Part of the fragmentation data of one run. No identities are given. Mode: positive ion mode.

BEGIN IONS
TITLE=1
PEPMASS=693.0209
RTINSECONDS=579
81.0676 3
97.0678 3
117.0906 5
135.1075 3
151.1476 4
199.1697 6
217.1629 4
255.2366 6
282.1989 3
283.2635 100
284.2397 5
284.2660 24
285.2661 6
289.1574 5
309.2806 44
310.2797 12
311.2944 17
312.2986 6
329.2296 4
333.1866 7
377.2263 7
380.2908 3
411.2447 4
421.2381 9
561.4575 3
574.4443 4
689.5327 4
690.4949 7
690.5322 4
691.4591 4
END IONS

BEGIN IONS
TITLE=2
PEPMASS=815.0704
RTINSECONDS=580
115.1130 6
117.0923 2
173.1541 17
174.1589 2
185.1362 2
231.1952 6
289.2355 3
301.1781 2
307.2575 2
311.2228 3
311.2996 3
369.2663 3
370.2626 2
371.2398 3
387.2685 3
388.2809 3
429.2826 2
485.3444 2
487.3207 4
503.2988 2
529.3157 3
531.3301 2
793.5721 2
811.5945 3
812.5714 5
813.0770 4
813.5106 3
815.0707 100
END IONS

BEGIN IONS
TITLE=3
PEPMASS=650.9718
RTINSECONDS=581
87.0426 6
89.0608 8
107.0852 5
124.0908 5
126.0685 5
133.0862 8
134.1082 7
135.1202 6
147.1116 4
149.0308 5
158.1567 4
159.1198 5
177.1113 7
199.1701 100
200.1207 4
200.1730 13
253.1313 5
255.2308 6
283.2681 9
297.2889 5
303.2345 5
309.2805 9
329.2946 5
333.1882 6
334.1839 5
363.2465 7
517.3613 4
647.3294 5
647.5032 6
647.7733 5
648.3940 6
648.4432 5
648.4851 9
648.5303 4
649.2766 5
649.4571 5
END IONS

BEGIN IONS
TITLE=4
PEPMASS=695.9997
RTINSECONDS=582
95.0856 13
155.1086 12
236.1795 7
255.2346 11
256.2365 13
281.2497 8
283.2632 100
284.2672 29
285.2680 14
309.2785 41
310.2822 24
311.2935 27
312.2976 15
331.1584 8
333.1928 10
359.2216 7
377.2141 10
383.2178 14
384.2362 8
401.2231 17
413.2626 10
414.2734 9
415.2781 18
415.3470 7
421.2539 7
469.3099 7
485.3030 8
499.3082 7
561.4526 16
562.4527 10
692.6121 9
693.4385 8
693.5470 10
693.6285 12
694.4846 7
696.0004 63
END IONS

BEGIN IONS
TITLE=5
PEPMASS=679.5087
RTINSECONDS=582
87.0421 6
117.0911 8
125.0911 6
133.0840 11
151.1142 14
167.0437 5
175.1295 10
207.1350 7
211.1654 6
241.2160 8
255.2329 100
256.2317 21
257.2383 9
277.1435 7
281.1695 6
283.2644 48
284.2638 8
285.2695 7
297.2816 7
299.2012 6
309.2794 6
363.2167 6
364.2114 6
385.2269 6
453.2486 6
495.2666 7
544.4268 6
545.3797 8
607.3889 8
676.4624 5
677.3244 9
677.4049 20
677.4964 9
677.5471 7
END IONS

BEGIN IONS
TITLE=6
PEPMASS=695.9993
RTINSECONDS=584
125.1023 7
133.0840 9
167.1090 7
188.0970 7
210.1163 6
215.1662 7
239.2352 12
255.2308 27
279.2262 6
283.2633 100
284.2677 19
307.2218 8
309.2785 36
310.2828 21
311.2948 18
312.2983 7
333.1868 8
361.2274 10
371.6532 6
377.2161 16
401.2366 16
415.2775 11
422.2426 9
457.2774 10
508.2755 9
561.4539 12
567.3811 7
569.3134 7
631.4642 12
692.4563 8
692.5573 7
692.6150 11
692.9836 9
693.5135 8
694.4210 7
695.9988 46
END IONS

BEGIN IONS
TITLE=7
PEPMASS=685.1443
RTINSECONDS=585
87.0435 28
175.1308 26
207.1359 20
233.1764 14
283.2651 26
314.2103 19
319.2261 14
345.2068 21
345.2331 15
389.2403 15
390.2493 15
401.2339 14
403.2446 37
407.3013 19
431.2764 100
432.2785 21
561.4456 30
563.3680 16
679.4423 16
681.5202 13
682.5044 23
683.4458 18
683.4660 15
683.5436 77
END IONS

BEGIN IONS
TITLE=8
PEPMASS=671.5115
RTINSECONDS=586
89.0600 7
133.0861 8
144.1053 5
151.1111 6
207.0902 5
241.1632 6
243.1321 5
267.1955 5
278.1387 5
279.1227 5
283.2631 100
284.2676 43
297.2814 5
301.1821 6
309.2763 5
311.2944 15
312.2947 6
333.1854 6
361.1994 6
361.2338 17
371.2305 5
377.1884 6
378.2226 6
387.2493 12
389.2291 9
415.2753 5
421.2419 10
465.4037 5
513.3397 5
555.4443 14
556.4462 12
613.4774 12
669.4283 8
669.5187 12
671.5139 15
END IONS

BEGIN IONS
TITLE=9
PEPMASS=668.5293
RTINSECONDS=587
89.0583 8
97.0668 6
97.1035 5
117.0890 6
133.0863 10
161.1205 5
175.1546 5
188.0994 5
193.1557 5
211.0986 5
234.0144 5
270.2511 5
278.9430 6
283.2637 100
284.2664 17
289.1670 5
297.2818 5
309.2772 22
310.2858 7
311.2954 17
312.2985 5
335.1746 9
345.2007 6
359.2164 6
365.1586 5
377.2179 10
411.2858 12
412.2882 6
525.8203 5
555.4285 10
603.0204 5
658.4726 5
665.5300 11
666.4549 7
666.5930 10
666.7606 9
END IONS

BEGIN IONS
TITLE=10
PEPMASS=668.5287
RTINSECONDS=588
89.0569 6
97.1024 7
109.0998 5
117.0918 6
127.1081 4
139.1099 4
141.1656 7
155.1084 4
157.1014 5
177.1099 10
240.1839 4
281.2478 6
283.2636 100
284.2673 26
285.2679 6
301.2125 4
307.2671 6
309.2779 24
310.2811 7
311.2962 17
312.3039 5
315.1677 4
333.1909 7
345.2327 6
375.2471 4
377.2130 4
383.2203 4
385.2268 4
427.2615 5
571.4433 5
613.4765 5
637.4562 4
648.1095 4
665.5402 6
665.5659 5
666.5831 6
END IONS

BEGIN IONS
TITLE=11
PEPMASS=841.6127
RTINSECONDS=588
101.0700 24
117.0903 37
159.1371 28
173.1518 66
175.1348 36
185.1369 20
207.1332 21
227.2012 24
231.1991 28
255.2272 51
269.2389 21
289.2357 18
301.2194 17
324.3011 22
369.2618 20
371.2396 20
427.3019 24
429.2821 34
526.3091 19
543.3181 18
543.3901 18
545.3577 22
554.3837 18
732.0442 19
735.5311 18
775.5637 17
795.5352 18
838.2274 18
838.6456 38
839.5535 25
839.6312 57
841.6235 100
END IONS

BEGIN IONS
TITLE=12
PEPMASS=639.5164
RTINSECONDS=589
99.1056 3
133.0930 3
147.1163 5
159.0795 3
163.1084 3
171.0152 3
207.0988 3
255.2245 7
283.2621 14
291.1063 3
307.1453 3
308.2919 3
309.1302 3
309.2777 3
311.2978 3
327.1907 4
329.2050 7
335.3382 5
343.2244 5
347.2243 3
349.1423 3
354.3337 3
414.3528 3
445.2753 3
497.4405 3
575.4619 3
595.3138 3
615.4661 3
637.4565 6
637.5375 11
637.6537 3
637.7433 4
637.9523 5
639.5154 100
END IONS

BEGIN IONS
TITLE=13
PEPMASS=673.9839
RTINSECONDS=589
87.0444 6
95.0894 7
117.0944 7
121.0920 6
191.1488 7
227.2013 6
253.1121 8
265.1519 6
280.1550 6
281.2465 8
283.2635 100
284.2679 18
311.2928 11
312.3050 7
333.1821 9
349.3135 6
359.2223 8
360.2208 7
361.2353 27
364.2231 6
377.2126 9
391.2459 9
404.2926 6
421.2379 22
457.3183 9
471.3029 9
485.3144 6
513.3358 7
551.3108 6
630.4467 6
632.3883 8
655.5325 6
671.5217 11
673.9855 60
END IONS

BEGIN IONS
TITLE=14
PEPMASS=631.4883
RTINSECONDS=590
48.0525 7
111.0805 7
119.0842 7
123.0900 7
133.0918 7
137.0580 7
165.0522 8
199.1465 7
199.1708 8
203.1940 8
209.0775 11
238.1174 7
241.1570 8
255.2346 23
256.2342 10
283.2673 22
284.2635 7
291.1572 10
297.2818 7
301.1729 7
317.1901 13
319.1854 25
345.2040 8
345.2426 15
346.2438 12
347.2189 100
348.2209 18
349.2246 8
371.1691 7
416.1912 7
427.1009 7
497.0319 7
629.4905 25
629.9252 8
629.9719 8
631.4797 34
END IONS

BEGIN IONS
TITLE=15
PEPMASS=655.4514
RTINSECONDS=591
81.0687 7
115.0594 6
121.0999 7
123.0835 11
125.0911 6
133.1000 9
135.1156 6
149.0989 9
151.0775 9
151.1118 9
158.0916 6
184.0872 8
195.0995 8
195.1427 6
241.2141 15
249.1077 6
251.1897 8
281.2448 8
283.2168 6
283.2647 8
309.2806 8
317.1726 94
318.1777 8
324.3086 6
333.2383 8
335.1421 6
343.2261 15
345.2388 10
347.2209 15
348.2197 10
375.2321 6
587.4628 100
588.4709 29
589.4722 7
652.5615 8
653.5302 40
END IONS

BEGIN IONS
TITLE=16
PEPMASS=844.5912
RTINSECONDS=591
87.0445 6
99.0799 7
115.1126 6
125.0978 4
133.0878 5
159.1375 4
173.1543 15
203.1176 5
231.1948 6
243.1697 4
255.2311 13
281.2479 5
283.2675 5
307.2496 5
311.2173 5
313.1595 4
333.1989 5
371.2429 5
421.2348 5
429.2801 6
445.3114 6
543.3798 5
677.4614 4
795.5380 5
840.6033 4
841.6140 14
841.9077 5
842.4539 4
842.5777 9
842.6605 6
842.9297 6
843.0642 5
844.5934 100
END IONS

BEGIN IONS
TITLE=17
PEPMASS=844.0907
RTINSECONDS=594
87.0455 3
115.1126 6
117.0891 3
163.0703 5
173.1534 14
174.1595 3
214.1559 6
231.1990 9
283.2632 4
311.2201 3
333.1898 4
345.2387 4
348.3092 3
349.3023 3
369.2623 4
371.2471 5
372.2498 4
387.2761 4
419.2356 3
427.3130 4
429.2798 4
445.3147 4
446.3241 4
447.3199 3
485.3448 3
533.3259 3
543.3925 4
545.3761 3
795.5557 4
839.4501 4
841.2192 3
841.5839 8
841.5976 7
842.2373 5
842.5695 7
844.0894 100
END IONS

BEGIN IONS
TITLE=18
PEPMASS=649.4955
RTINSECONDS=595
105.0628 9
111.0775 9
117.0883 8
239.1458 10
239.2367 10
249.1138 10
256.2361 7
267.1532 8
269.2456 8
283.1126 8
283.2637 100
284.2677 27
290.1319 8
291.1233 8
295.2628 10
307.1888 35
308.1936 10
309.2800 15
310.1218 7
311.2921 15
313.2050 8
328.2652 8
378.2234 16
383.3163 7
384.3244 7
421.2396 9
481.2735 7
485.8892 7
513.9964 7
595.3548 7
631.4871 7
647.4341 18
647.4823 49
647.7531 8
END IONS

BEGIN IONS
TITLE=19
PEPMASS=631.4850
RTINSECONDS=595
123.1187 4
132.0017 4
209.0796 11
210.0751 4
233.0770 4
241.2122 4
255.1979 4
259.1659 5
262.0577 5
269.2451 5
281.2637 5
283.2608 6
290.2676 4
291.1601 7
295.8939 4
302.9014 4
305.1745 4
318.9405 4
320.9388 4
328.0668 4
333.2040 4
347.1823 4
347.2191 100
348.2197 18
349.2271 7
374.0869 4
391.8922 4
427.3026 4
575.4548 6
613.4323 4
628.0688 4
629.4120 4
629.4641 7
629.5401 6
629.9570 6
631.4835 37
END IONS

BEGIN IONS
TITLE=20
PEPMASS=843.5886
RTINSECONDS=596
109.0311 5
115.1129 11
116.1149 5
117.0912 4
124.0885 5
133.0907 4
158.9646 6
173.1542 11
174.1570 6
184.8947 5
189.1251 5
206.1399 5
207.1418 4
216.9222 6
231.1908 4
233.1744 4
255.2278 5
266.9971 4
318.8837 4
360.3116 4
429.2820 8
452.2996 6
503.3540 4
576.4767 4
583.8876 4
623.4908 4
687.4881 5
777.5150 4
822.2387 6
839.6726 6
839.7446 5
841.2366 6
841.5773 9
841.6208 7
841.8978 6
843.5908 100
END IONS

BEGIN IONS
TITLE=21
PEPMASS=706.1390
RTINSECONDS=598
133.0840 8
155.1036 7
158.9624 23
159.9701 7
200.9536 8
226.9505 100
228.9590 6
232.8900 5
235.9623 6
242.8426 12
283.2604 6
294.9422 5
305.1379 7
309.2802 6
311.2890 6
320.9641 7
323.9931 6
325.2992 9
331.9438 6
362.9243 10
365.8824 9
430.9053 8
442.8774 5
539.4662 6
567.8980 6
581.5134 8
683.3346 8
686.8373 6
706.1377 5
END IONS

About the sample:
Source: Homo sapiens
MS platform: maXis
Preparation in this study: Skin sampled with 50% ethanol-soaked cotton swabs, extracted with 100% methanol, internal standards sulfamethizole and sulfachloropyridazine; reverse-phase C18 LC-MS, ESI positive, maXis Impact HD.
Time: clinic visit
Side: Left
Clinical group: transplant recipients, chronic illness
Extract: methanol 100%
Treatment: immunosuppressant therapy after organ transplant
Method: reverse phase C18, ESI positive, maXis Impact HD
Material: face skin swab
Study: ImmunosuppressantStudy Skin mzXML PUBLIC
